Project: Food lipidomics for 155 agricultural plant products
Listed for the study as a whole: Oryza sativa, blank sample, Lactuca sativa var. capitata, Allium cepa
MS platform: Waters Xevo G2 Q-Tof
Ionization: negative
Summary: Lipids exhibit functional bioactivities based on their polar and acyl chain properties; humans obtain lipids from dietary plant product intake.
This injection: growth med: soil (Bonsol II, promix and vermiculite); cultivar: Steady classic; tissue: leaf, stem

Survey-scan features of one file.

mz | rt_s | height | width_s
189.858 | 793 | 2.6e2 | 2
221.845 | 793 | 1.6e2 | 1
123.057 | 793 | 3.5e2 | 1
691.425 | 793 | 1.7e2 | 1
187.858 | 794 | 2.6e2 | 3
669.449 | 794 | 3.9e2 | 2
160.844 | 794 | 2.6e2 | 2
106.042 | 794 | 1.6e2 | 2
203.942 | 794 | 1.6e2 | 3
234.766 | 795 | 2.6e2 | 4
696.460 | 795 | 1.6e2 | 2
671.478 | 795 | 3.5e2 | 2
232.766 | 795 | 3.1e2 | 1
187.862 | 795 | 2.5e2 | 2
137.005 | 796 | 3.7e2 | 1
252.002 | 796 | 1.8e2 | 2
184.916 | 796 | 1.7e2 | 2
162.840 | 796 | 2.5e2 | 4
278.738 | 797 | 3.0e2 | 2
168.907 | 797 | 1.6e2 | 3
146.940 | 797 | 1.9e2 | 4
695.469 | 798 | 4.4e2 | 3
187.862 | 798 | 3.5e2 | 1
106.039 | 798 | 1.7e2 | 1
136.863 | 798 | 4.6e2 | 1
109.043 | 798 | 4.1e2 | 3
671.467 | 799 | 2.9e2 | 2
205.939 | 799 | 2.3e2 | 2
180.842 | 799 | 5.2e2 | 4
232.764 | 800 | 5.0e2 | 7
234.766 | 800 | 2.5e2 | 2
256.956 | 800 | 2.4e2 | 3
210.951 | 800 | 3.7e2 | 1
168.903 | 800 | 2.9e2 | 2
322.716 | 800 | 2.1e2 | 4
146.963 | 800 | 4.3e2 | 3
228.978 | 800 | 4.0e2 | 3
276.743 | 800 | 3.0e2 | 2
230.979 | 800 | 1.9e2 | 2
203.943 | 801 | 2.7e2 | 3
142.880 | 801 | 1.6e2 | 2
210.901 | 801 | 1.6e2 | 1
109.039 | 801 | 5.4e2 | 1
223.799 | 801 | 1.6e2 | 1
696.481 | 801 | 2.7e2 | 1
205.938 | 802 | 1.6e2 | 2
136.862 | 802 | 3.1e2 | 4
320.715 | 802 | 2.0e2 | 3
278.742 | 802 | 2.4e2 | 2
274.743 | 802 | 1.9e2 | 3
168.904 | 803 | 2.3e2 | 1
184.920 | 803 | 2.9e2 | 1
136.868 | 803 | 3.2e2 | 2
174.954 | 804 | 2.9e2 | 4
251.997 | 804 | 1.8e2 | 2
144.881 | 804 | 3.1e2 | 3
221.843 | 805 | 1.6e2 | 2
303.939 | 805 | 1.6e2 | 3
162.841 | 805 | 3.4e2 | 2
219.844 | 805 | 2.1e2 | 3
137.008 | 806 | 2.8e2 | 3
142.878 | 806 | 1.8e2 | 4
134.868 | 806 | 6.6e2 | 5
276.740 | 806 | 3.1e2 | 2
166.907 | 806 | 2.8e2 | 5
210.945 | 806 | 4.4e2 | 3
184.917 | 806 | 2.5e2 | 3
320.719 | 806 | 2.5e2 | 1
174.959 | 807 | 2.2e2 | 3
168.909 | 807 | 1.8e2 | 2
187.862 | 807 | 3.3e2 | 2
146.962 | 807 | 2.7e2 | 1
341.055 | 807 | 2.7e2 | 2
176.846 | 808 | 5.9e2 | 5
178.982 | 808 | 2.0e2 | 3
142.881 | 808 | 1.9e2 | 1
203.943 | 808 | 4.2e2 | 4
107.024 | 808 | 3.2e2 | 1
234.763 | 809 | 5.3e2 | 3
695.464 | 809 | 3.0e2 | 2
125.901 | 809 | 1.8e2 | 2
228.978 | 810 | 3.3e2 | 2
230.765 | 810 | 2.3e2 | 5
278.740 | 810 | 2.0e2 | 3
102.948 | 810 | 1.8e2 | 1
276.740 | 810 | 4.5e2 | 3
162.836 | 810 | 2.0e2 | 2
206.972 | 810 | 3.3e2 | 3
320.714 | 810 | 1.8e2 | 2
127.050 | 810 | 1.7e2 | 3
184.918 | 811 | 3.1e2 | 1
341.046 | 811 | 1.8e2 | 1
184.947 | 811 | 2.6e2 | 1
123.899 | 811 | 2.1e2 | 2
210.949 | 812 | 4.6e2 | 2
160.844 | 812 | 3.0e2 | 2
278.736 | 812 | 2.7e2 | 2
180.842 | 812 | 4.3e2 | 4
695.459 | 812 | 2.2e2 | 2
693.456 | 813 | 2.4e2 | 2
136.861 | 813 | 5.2e2 | 2
210.900 | 813 | 1.8e2 | 2
160.838 | 813 | 4.6e2 | 2
168.906 | 813 | 2.5e2 | 1
324.721 | 813 | 1.7e2 | 2
137.011 | 813 | 3.7e2 | 2
184.922 | 814 | 3.3e2 | 3
144.884 | 814 | 3.1e2 | 1
280.740 | 814 | 1.7e2 | 2
166.910 | 814 | 4.3e2 | 2
178.979 | 814 | 2.3e2 | 2
234.762 | 814 | 3.2e2 | 1
322.715 | 815 | 3.4e2 | 2
278.740 | 815 | 2.9e2 | 3
671.459 | 815 | 4.0e2 | 2
174.958 | 815 | 2.9e2 | 2
276.744 | 815 | 2.5e2 | 3
166.908 | 815 | 3.8e2 | 2
176.848 | 816 | 4.1e2 | 1
203.941 | 816 | 3.2e2 | 2
228.964 | 816 | 2.2e2 | 4
230.766 | 816 | 2.6e2 | 1
228.983 | 817 | 1.8e2 | 4
210.900 | 818 | 3.2e2 | 2
187.861 | 818 | 2.8e2 | 2
137.012 | 818 | 2.6e2 | 1
144.885 | 819 | 1.7e2 | 4
210.950 | 819 | 4.7e2 | 3
180.838 | 819 | 4.3e2 | 2
102.948 | 819 | 2.0e2 | 3
232.765 | 819 | 5.0e2 | 2
234.761 | 819 | 3.5e2 | 4
278.739 | 820 | 2.1e2 | 2
166.911 | 820 | 2.0e2 | 2
162.837 | 820 | 1.9e2 | 3
168.909 | 820 | 3.4e2 | 2
322.716 | 821 | 2.4e2 | 2
160.839 | 821 | 2.1e2 | 2
230.767 | 821 | 2.1e2 | 2
136.868 | 822 | 3.8e2 | 1
180.840 | 822 | 4.7e2 | 5
178.978 | 822 | 2.4e2 | 2
252.996 | 822 | 2.3e2 | 5
223.797 | 822 | 2.1e2 | 2
210.953 | 822 | 3.4e2 | 1
162.841 | 822 | 1.9e2 | 6
142.883 | 822 | 1.9e2 | 3
109.039 | 822 | 7.1e2 | 6
176.844 | 822 | 6.9e2 | 11
230.975 | 822 | 1.6e2 | 2
136.862 | 823 | 4.8e2 | 3
228.979 | 823 | 2.5e2 | 2
162.836 | 823 | 1.6e2 | 2
184.916 | 824 | 2.9e2 | 1
318.717 | 824 | 1.8e2 | 2
210.949 | 824 | 3.0e2 | 2
280.821 | 824 | 2.1e2 | 2
123.056 | 824 | 1.5e2 | 2
102.950 | 824 | 1.7e2 | 2
106.042 | 824 | 3.7e2 | 1
206.972 | 825 | 3.5e2 | 3
180.843 | 825 | 4.0e2 | 1
230.764 | 825 | 1.7e2 | 2
168.905 | 825 | 1.9e2 | 2
174.955 | 826 | 2.8e2 | 3
693.449 | 826 | 2.8e2 | 4
232.760 | 826 | 3.2e2 | 2
184.919 | 826 | 2.0e2 | 2
324.713 | 826 | 2.0e2 | 2
671.464 | 827 | 2.4e2 | 2
322.715 | 827 | 2.3e2 | 1
251.997 | 827 | 2.6e2 | 2
203.938 | 828 | 3.0e2 | 4
187.860 | 828 | 2.7e2 | 2
160.844 | 828 | 2.3e2 | 2
206.975 | 828 | 2.2e2 | 1
178.978 | 828 | 1.8e2 | 2
278.740 | 829 | 2.7e2 | 2
141.867 | 829 | 1.6e2 | 4
162.839 | 829 | 3.6e2 | 3
166.906 | 829 | 2.8e2 | 1
137.005 | 829 | 2.2e2 | 2
276.736 | 830 | 3.1e2 | 2
146.939 | 830 | 2.7e2 | 1
189.856 | 830 | 2.1e2 | 2
187.852 | 830 | 1.6e2 | 1
210.951 | 830 | 5.9e2 | 6
671.459 | 830 | 2.7e2 | 1
206.973 | 831 | 2.9e2 | 1
228.983 | 832 | 3.5e2 | 2
230.765 | 832 | 2.6e2 | 1
168.906 | 832 | 1.8e2 | 2
278.743 | 832 | 2.9e2 | 4
184.919 | 832 | 2.7e2 | 3
106.045 | 832 | 1.6e2 | 4
253.000 | 832 | 2.8e2 | 1
228.977 | 833 | 3.6e2 | 6
276.739 | 833 | 2.9e2 | 3
187.864 | 833 | 3.3e2 | 2
189.856 | 834 | 2.2e2 | 2
180.838 | 834 | 4.4e2 | 7
160.843 | 835 | 5.2e2 | 1
203.938 | 836 | 2.5e2 | 3
106.038 | 836 | 1.5e2 | 2
256.953 | 836 | 2.2e2 | 2
136.864 | 837 | 2.8e2 | 3
174.959 | 837 | 1.6e2 | 3
695.464 | 837 | 2.8e2 | 2
322.718 | 837 | 2.6e2 | 1
219.848 | 838 | 2.0e2 | 2
671.470 | 838 | 1.7e2 | 4
162.838 | 838 | 4.4e2 | 1
106.042 | 839 | 1.6e2 | 2
322.712 | 839 | 2.9e2 | 2
134.861 | 839 | 4.3e2 | 3
189.855 | 840 | 2.3e2 | 4
160.840 | 840 | 3.5e2 | 2
228.979 | 840 | 2.3e2 | 2
182.922 | 841 | 6.4e2 | 6
162.836 | 841 | 3.1e2 | 2
137.009 | 841 | 1.8e2 | 2
144.879 | 841 | 2.2e2 | 2
136.049 | 841 | 2.0e2 | 2
182.919 | 841 | 7.0e2 | 4
187.865 | 842 | 4.2e2 | 2
106.040 | 842 | 2.0e2 | 4
130.042 | 842 | 1.9e2 | 1
160.844 | 842 | 3.6e2 | 2
695.475 | 842 | 3.3e2 | 2
232.765 | 842 | 3.6e2 | 4
180.841 | 843 | 4.1e2 | 3
141.864 | 843 | 3.2e2 | 2
132.871 | 843 | 4.2e2 | 2
210.950 | 843 | 4.2e2 | 10
189.859 | 843 | 2.5e2 | 2
123.058 | 843 | 3.7e2 | 1
178.981 | 843 | 3.0e2 | 1
693.454 | 844 | 1.6e2 | 1
144.881 | 844 | 1.9e2 | 1
234.763 | 844 | 2.1e2 | 2
320.717 | 844 | 1.9e2 | 2
124.054 | 844 | 2.3e2 | 1
219.846 | 844 | 2.0e2 | 2
278.737 | 845 | 2.8e2 | 1
184.918 | 845 | 2.2e2 | 1
136.863 | 845 | 3.5e2 | 2
182.955 | 845 | 1.8e2 | 3
136.053 | 846 | 2.0e2 | 2
203.939 | 846 | 1.9e2 | 3
320.712 | 846 | 3.5e2 | 2
187.862 | 847 | 3.4e2 | 3
210.893 | 847 | 1.8e2 | 2
106.038 | 847 | 2.0e2 | 3
162.840 | 848 | 2.8e2 | 9
178.973 | 848 | 2.0e2 | 2
166.906 | 848 | 1.9e2 | 2
671.463 | 848 | 2.8e2 | 2
189.851 | 848 | 1.7e2 | 4
210.896 | 848 | 2.1e2 | 3
252.991 | 848 | 1.7e2 | 1
137.008 | 848 | 1.6e2 | 2
130.971 | 849 | 2.5e2 | 1
144.879 | 849 | 5.5e2 | 1
695.476 | 849 | 2.9e2 | 2
174.954 | 849 | 2.3e2 | 2
219.844 | 850 | 3.4e2 | 3
106.038 | 850 | 2.9e2 | 1
234.763 | 850 | 2.3e2 | 2
178.978 | 850 | 1.7e2 | 2
160.844 | 850 | 2.7e2 | 2
180.836 | 851 | 4.8e2 | 2
320.711 | 851 | 2.6e2 | 2
695.467 | 851 | 2.6e2 | 3
212.893 | 851 | 1.9e2 | 2
228.977 | 851 | 1.7e2 | 2
203.942 | 852 | 1.6e2 | 4
324.709 | 852 | 1.6e2 | 2
298.999 | 852 | 1.6e2 | 2
123.055 | 852 | 1.8e2 | 5
182.952 | 852 | 3.2e2 | 2
671.469 | 852 | 2.5e2 | 2
109.039 | 852 | 5.6e2 | 5
166.906 | 852 | 3.0e2 | 4
160.841 | 853 | 3.2e2 | 2
189.860 | 853 | 2.8e2 | 3
205.934 | 853 | 2.0e2 | 2
320.719 | 853 | 2.4e2 | 2
234.765 | 853 | 1.9e2 | 1
189.850 | 854 | 2.3e2 | 2
134.867 | 854 | 5.2e2 | 6
180.843 | 854 | 3.6e2 | 2
206.973 | 854 | 2.8e2 | 3
164.835 | 854 | 1.8e2 | 3
232.767 | 854 | 2.0e2 | 1
210.951 | 855 | 3.5e2 | 3
189.857 | 855 | 2.9e2 | 2
136.051 | 855 | 1.7e2 | 2
109.041 | 855 | 6.0e2 | 1
160.838 | 855 | 5.4e2 | 1
178.975 | 855 | 2.0e2 | 3
132.870 | 856 | 5.2e2 | 2
137.008 | 856 | 2.1e2 | 2
219.845 | 856 | 1.7e2 | 3
174.957 | 856 | 1.6e2 | 3
693.459 | 856 | 1.7e2 | 2
106.040 | 856 | 1.7e2 | 3
276.748 | 856 | 1.6e2 | 3
123.054 | 857 | 5.5e2 | 2
341.048 | 857 | 2.0e2 | 2
671.463 | 857 | 1.7e2 | 3
187.860 | 857 | 3.8e2 | 2
210.947 | 857 | 6.6e2 | 3
189.861 | 858 | 3.8e2 | 1
234.759 | 858 | 2.1e2 | 3
210.899 | 858 | 2.0e2 | 2
320.713 | 858 | 2.8e2 | 2
168.883 | 858 | 1.5e2 | 1
136.861 | 859 | 2.8e2 | 3
693.453 | 859 | 2.2e2 | 4
162.838 | 859 | 2.4e2 | 2
278.732 | 859 | 1.7e2 | 2
206.974 | 860 | 3.2e2 | 2
178.979 | 860 | 1.8e2 | 2
142.882 | 860 | 2.0e2 | 3
228.979 | 860 | 1.6e2 | 2
178.974 | 861 | 3.1e2 | 5
160.842 | 861 | 2.6e2 | 2
278.739 | 861 | 2.7e2 | 1
341.048 | 861 | 2.0e2 | 1
137.036 | 862 | 1.6e2 | 1
134.868 | 863 | 5.2e2 | 1
141.864 | 863 | 1.8e2 | 1
203.941 | 863 | 1.6e2 | 2
180.839 | 863 | 6.1e2 | 4
174.955 | 863 | 2.1e2 | 1
136.862 | 864 | 2.7e2 | 2
178.979 | 864 | 2.0e2 | 3
166.911 | 864 | 3.1e2 | 1
141.869 | 864 | 1.7e2 | 2
143.865 | 865 | 1.9e2 | 3
210.948 | 865 | 4.7e2 | 7
232.767 | 865 | 2.7e2 | 2
189.857 | 865 | 1.6e2 | 3
106.041 | 866 | 1.9e2 | 3
320.709 | 866 | 1.8e2 | 1
221.841 | 866 | 1.7e2 | 2
182.958 | 867 | 3.1e2 | 1
228.974 | 867 | 2.2e2 | 1
295.043 | 867 | 1.6e2 | 6
187.856 | 867 | 4.3e2 | 4
341.050 | 867 | 3.1e2 | 3
144.880 | 867 | 2.6e2 | 2
168.893 | 867 | 2.3e2 | 2
137.008 | 867 | 1.7e2 | 2
162.838 | 867 | 4.6e2 | 3
189.863 | 868 | 2.4e2 | 5
137.013 | 868 | 1.6e2 | 3
212.894 | 869 | 2.1e2 | 1
